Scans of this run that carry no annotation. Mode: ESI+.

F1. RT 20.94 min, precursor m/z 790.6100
m/z|intensidade
187.081|9
186.078|41
185.077|42
184.074|100
125.000|3

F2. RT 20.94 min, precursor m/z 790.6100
m/z|intensidade
187.057|8
186.054|38
185.082|44
184.077|100

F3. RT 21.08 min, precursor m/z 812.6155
m/z|intensidade
753.642|5
752.610|12
185.138|3
184.049|100

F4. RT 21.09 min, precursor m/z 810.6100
m/z|intensidade
751.518|3
750.515|6
627.525|5
626.522|12
604.540|4
185.077|6
184.074|100
146.982|11

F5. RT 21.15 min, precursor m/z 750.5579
m/z|intensidade
604.535|3
387.290|5
186.077|6
185.077|21
184.074|100
146.982|12

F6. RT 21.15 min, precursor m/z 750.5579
m/z|intensidade
732.635|11
707.623|8
706.548|4
663.427|15
651.606|4
626.520|77
625.539|99
609.582|4
603.521|4
390.280|7
387.198|6
364.193|21
186.130|3
185.059|20
184.034|100

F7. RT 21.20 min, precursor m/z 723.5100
m/z|intensidade
723.509|100
714.748|6
713.955|3
706.572|19
705.549|30
704.618|4
695.435|3
694.521|3
664.477|75
663.474|34
661.272|4
651.602|3
625.640|65
608.492|4
607.064|5
603.448|10
599.598|14
598.592|8
593.343|4
576.581|5
523.267|4
509.173|3
467.342|3
449.340|3
187.110|3
186.083|8
185.075|6
184.066|8

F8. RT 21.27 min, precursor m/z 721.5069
m/z|intensidade
186.078|13
185.077|23
184.073|100

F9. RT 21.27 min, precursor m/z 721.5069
m/z|intensidade
704.830|5
703.688|7
597.781|3
547.386|4
479.432|7
283.212|6
186.132|15
185.025|20
184.069|100

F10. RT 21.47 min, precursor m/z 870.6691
m/z|intensidade
850.809|5
810.501|6
809.602|6
730.722|6
668.930|9
649.217|6
529.573|6
514.407|7
464.371|7
388.764|6
361.710|6
317.355|6
308.004|14
200.815|5
184.074|100
146.982|8
135.120|5

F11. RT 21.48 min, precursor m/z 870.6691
m/z|intensidade
852.971|5
812.700|100
811.602|20
687.651|3
528.460|4
490.412|7

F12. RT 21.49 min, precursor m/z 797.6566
m/z|intensidade
779.755|16
738.682|6
737.673|9
185.057|4
184.099|100

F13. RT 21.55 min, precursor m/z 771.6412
m/z|intensidade
753.750|13
712.611|6
711.629|24
710.660|4
184.086|100

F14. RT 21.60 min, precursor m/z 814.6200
m/z|intensidade
771.564|11
185.044|17
184.040|100

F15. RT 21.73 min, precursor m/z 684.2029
m/z|intensidade
475.004|8
429.089|33
418.996|7
415.037|3
400.985|18
359.029|89
355.071|64
341.018|100
324.987|3
299.062|15
285.010|23
281.052|19
267.000|8
266.284|4
239.095|17
225.043|33
223.064|7
221.085|48
207.033|8
167.056|5
149.045|33
147.066|6

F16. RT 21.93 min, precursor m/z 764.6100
m/z|intensidade
186.033|4
185.047|21
184.044|100

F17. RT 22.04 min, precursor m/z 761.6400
m/z|intensidade
743.852|17
742.859|5
186.065|10
185.081|28
184.058|100

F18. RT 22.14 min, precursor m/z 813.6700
m/z|intensidade
795.764|7
794.753|21
753.626|10
185.029|17
184.046|100

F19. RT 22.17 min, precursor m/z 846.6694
m/z|intensidade
787.559|60
663.571|38
641.592|23
639.513|9
579.597|6
487.373|8
374.064|7
233.091|7
184.074|100
183.927|7
146.982|52
95.085|10

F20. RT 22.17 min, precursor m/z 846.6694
m/z|intensidade
837.305|7
816.348|8
788.680|64
787.636|100
663.662|4
661.747|8
641.856|3

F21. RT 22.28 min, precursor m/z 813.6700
m/z|intensidade
795.749|14
794.754|13
186.058|4
185.081|19
184.072|100

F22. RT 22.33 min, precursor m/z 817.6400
m/z|intensidade
817.637|15
788.101|6
628.604|5
610.592|7
602.587|7
584.578|6
516.844|3
503.836|4
186.078|19
185.077|31
184.074|100

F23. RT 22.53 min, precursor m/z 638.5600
m/z|intensidade
628.840|4
620.601|10
603.526|18
582.245|6
401.082|5
386.787|4
341.297|12
340.293|13
339.286|10
338.277|10
337.277|6
317.169|4
311.295|95
309.281|7
286.990|4
284.268|5
283.264|100
255.232|5
240.825|4
226.155|4
149.933|5
124.898|3
93.027|3

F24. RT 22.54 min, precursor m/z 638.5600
m/z|intensidade
621.577|100
620.613|10
603.562|85
602.689|4
341.308|10
340.303|14
339.301|15
338.296|13
337.270|6
311.306|9
283.339|9

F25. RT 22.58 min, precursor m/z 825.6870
m/z|intensidade
807.787|15
796.432|6
795.519|4
766.696|19
765.722|14
185.035|5
184.078|100

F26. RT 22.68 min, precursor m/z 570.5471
m/z|intensidade
553.477|9
496.561|9
328.353|20
299.268|47
272.336|100
254.314|26
225.248|49
207.247|5
149.177|6
137.153|5
123.161|5
121.142|4

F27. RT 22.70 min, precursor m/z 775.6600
m/z|intensidade
757.788|9
756.788|14
186.052|5
185.059|19
184.061|100

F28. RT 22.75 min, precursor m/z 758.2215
m/z|intensidade
503.109|5
475.004|8
429.090|19
415.038|65
400.986|5
359.029|62
355.071|52
344.977|20
341.019|69
326.967|11
299.062|84
295.103|3
285.010|15
281.052|100
267.000|6
239.096|18
225.044|33
223.064|4
221.085|52
207.033|7
184.074|59
167.056|10
149.045|68
147.066|13

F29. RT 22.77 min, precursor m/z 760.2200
m/z|intensidade
431.088|9
417.035|32
416.037|16
415.037|21
361.027|25
360.029|17
359.029|31
357.068|19
356.072|13
355.071|22
344.977|10
343.016|26
342.019|18
341.018|33
301.059|22
300.063|20
299.062|51
283.049|27
282.052|26
281.052|61
239.095|13
225.044|23
222.085|10
221.085|36
184.074|100
167.056|9
149.045|58
147.066|11

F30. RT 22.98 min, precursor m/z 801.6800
m/z|intensidade
783.797|7
782.769|11
185.043|13
184.060|100

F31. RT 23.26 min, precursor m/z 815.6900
m/z|intensidade
797.743|31
186.062|11
185.035|28
184.077|100

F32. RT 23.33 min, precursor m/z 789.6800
m/z|intensidade
771.758|10
770.740|15
185.071|19
184.071|100

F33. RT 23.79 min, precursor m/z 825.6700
m/z|intensidade
825.677|25
766.600|100
765.598|28
642.608|70
641.605|31
640.602|9
146.982|7

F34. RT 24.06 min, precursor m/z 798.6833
m/z|intensidade
264.269|9
185.077|7
184.074|100

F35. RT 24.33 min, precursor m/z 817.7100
m/z|intensidade
799.751|29
798.835|3
186.049|8
185.055|27
184.027|100

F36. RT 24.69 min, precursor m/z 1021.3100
m/z|intensidade
1003.898|82
1003.105|48
992.739|14
986.344|12
985.655|37
984.617|9
977.924|23
963.683|15
962.847|17
961.756|38
960.956|37
936.776|27
936.064|23
933.916|11
932.965|11
903.798|15
891.545|11
882.678|10
879.005|15
853.129|12
851.885|20
805.506|9
775.523|11
663.745|100
662.857|9
609.227|12
603.517|8
407.412|9

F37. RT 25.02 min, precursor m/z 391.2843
m/z|intensidade
384.238|8
375.191|33
374.302|35
373.431|8
357.256|11
350.204|4
348.193|6
333.139|9
332.093|9
329.115|4
280.147|91
279.099|47
262.118|20
261.160|9
168.064|6
167.050|18
149.983|49
149.010|100
114.078|14
113.076|33
97.132|4

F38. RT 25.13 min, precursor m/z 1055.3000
m/z|intensidade
1038.276|23
1037.141|3
578.226|8
577.204|6
504.164|31
503.151|41
430.110|35
429.163|41
416.141|3
415.164|5
359.111|5
356.109|51
355.073|100
342.070|6
341.041|13
300.081|3
299.030|10
285.077|6
282.043|14
281.049|31
268.127|5
267.037|10
265.009|3
221.200|5

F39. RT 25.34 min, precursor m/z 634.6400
m/z|intensidade
634.647|6
616.639|14
369.393|3
368.390|8
284.285|7
283.283|22
282.280|19
266.275|27
265.272|100
264.269|77
254.276|3
253.273|13
252.269|10

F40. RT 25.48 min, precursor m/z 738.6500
m/z|intensidade
738.646|19
721.679|29
720.740|12
703.679|6
577.561|31
576.582|18
575.594|5
551.503|7
550.544|5
549.526|24
548.525|15
547.531|4
521.483|11
520.504|8
495.508|3
493.447|31
492.467|25
491.442|8
467.451|6
466.458|5
465.412|37
464.423|38
463.424|13
441.399|76
440.437|100
439.448|63
438.440|23
437.429|10

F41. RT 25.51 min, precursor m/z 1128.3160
m/z|intensidade
475.005|6
460.955|4
429.089|18
418.996|9
415.038|26
400.985|25
359.029|73
355.071|100
344.977|19
341.018|78
326.966|10
324.987|9
299.062|67
295.104|4
285.010|48
283.031|5
281.052|78
268.979|3
267.000|19
239.095|36
225.043|67
221.085|98
209.012|8
207.033|16
167.055|10
149.045|78
147.066|14

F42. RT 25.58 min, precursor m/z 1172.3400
m/z|intensidade
1154.911|28
1154.021|100
1149.219|16
1141.516|24
1140.212|15
1136.806|28
1134.605|26
1128.868|13
1127.896|16
1113.872|52
1112.228|47
1105.438|23
1098.119|20
1084.055|17
1068.120|12
1042.087|16
1019.860|13
990.999|18
988.776|24
983.986|22
937.960|13
920.773|23
919.795|20
899.990|25
853.849|15
711.925|12
627.366|17
360.880|12

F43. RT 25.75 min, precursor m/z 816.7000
m/z|intensidade
799.810|100
798.981|11
781.822|8
601.574|3
599.585|18
598.606|12
521.515|11
520.531|12
519.545|14
518.514|11
517.541|5

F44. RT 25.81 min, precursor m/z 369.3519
m/z|intensidade
369.349|100
351.203|10
327.213|7
313.305|8
287.275|21
273.258|13
259.237|19
257.201|20
247.254|8
245.239|6
243.224|32
233.264|19
229.191|11
219.226|10
217.193|7
215.156|12
205.190|7
203.198|17
201.142|5
189.198|16
179.189|6
175.186|13
163.171|6
161.137|21
149.142|11
147.128|15
135.124|17
109.118|5

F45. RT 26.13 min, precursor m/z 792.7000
m/z|intensidade
775.794|100
774.839|65
757.804|12
756.817|9
603.615|61
602.644|60
601.656|16
576.718|3
575.595|10
574.602|12
573.612|4
549.569|7
548.566|8
547.645|13
546.564|12
545.565|5
521.540|8
520.624|12
519.513|5
495.491|46
494.517|82
493.519|73
492.495|55
491.492|25

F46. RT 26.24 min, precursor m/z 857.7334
m/z|intensidade
667.044|38
651.694|40
649.119|54
561.472|49
548.120|40
538.814|44
538.498|51
473.758|36
318.263|39
287.712|40
270.949|37
262.178|43
196.095|37
188.116|45
184.074|57
159.043|52
151.111|44
137.133|42
123.117|59
121.100|57
109.101|61
98.067|36
95.085|100

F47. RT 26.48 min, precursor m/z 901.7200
m/z|intensidade
623.641|3
622.624|81
621.654|43
620.745|100
619.932|69
619.064|7
600.700|5
598.719|5
597.837|4

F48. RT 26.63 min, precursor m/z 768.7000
m/z|intensidade
751.872|39
750.875|54
732.846|5
579.643|57
578.653|37
577.587|7
551.599|36
550.605|27
549.602|7
525.542|11
524.563|12
523.569|38
522.562|29
521.576|12
497.514|15
496.531|16
495.527|64
494.525|62
493.542|21
469.473|77
468.473|100
467.506|41

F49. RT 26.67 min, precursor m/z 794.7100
m/z|intensidade
777.774|12
776.821|18
758.757|4
605.583|5
604.604|11
603.606|3
577.544|20
576.564|50
575.605|15
550.497|7
549.468|23
548.499|55
547.554|21
523.467|3
522.503|8
521.464|19
520.484|44
519.499|19
497.445|31
496.503|100
495.589|71
494.564|35
493.545|17

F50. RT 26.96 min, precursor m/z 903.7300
m/z|intensidade
624.619|45
623.641|26
622.645|100
621.670|46
620.672|41
619.669|19
600.704|5

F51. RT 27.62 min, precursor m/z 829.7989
m/z|intensidade
814.857|4
813.892|16
812.836|8
572.612|23
571.623|80
570.665|100
569.702|4
525.545|7
524.542|27
523.548|38

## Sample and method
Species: Homo sapiens
MS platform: LTQ Velos ETD
Material: blood plasma
Method: LC-MS/MS lipidomics, positive mode
Data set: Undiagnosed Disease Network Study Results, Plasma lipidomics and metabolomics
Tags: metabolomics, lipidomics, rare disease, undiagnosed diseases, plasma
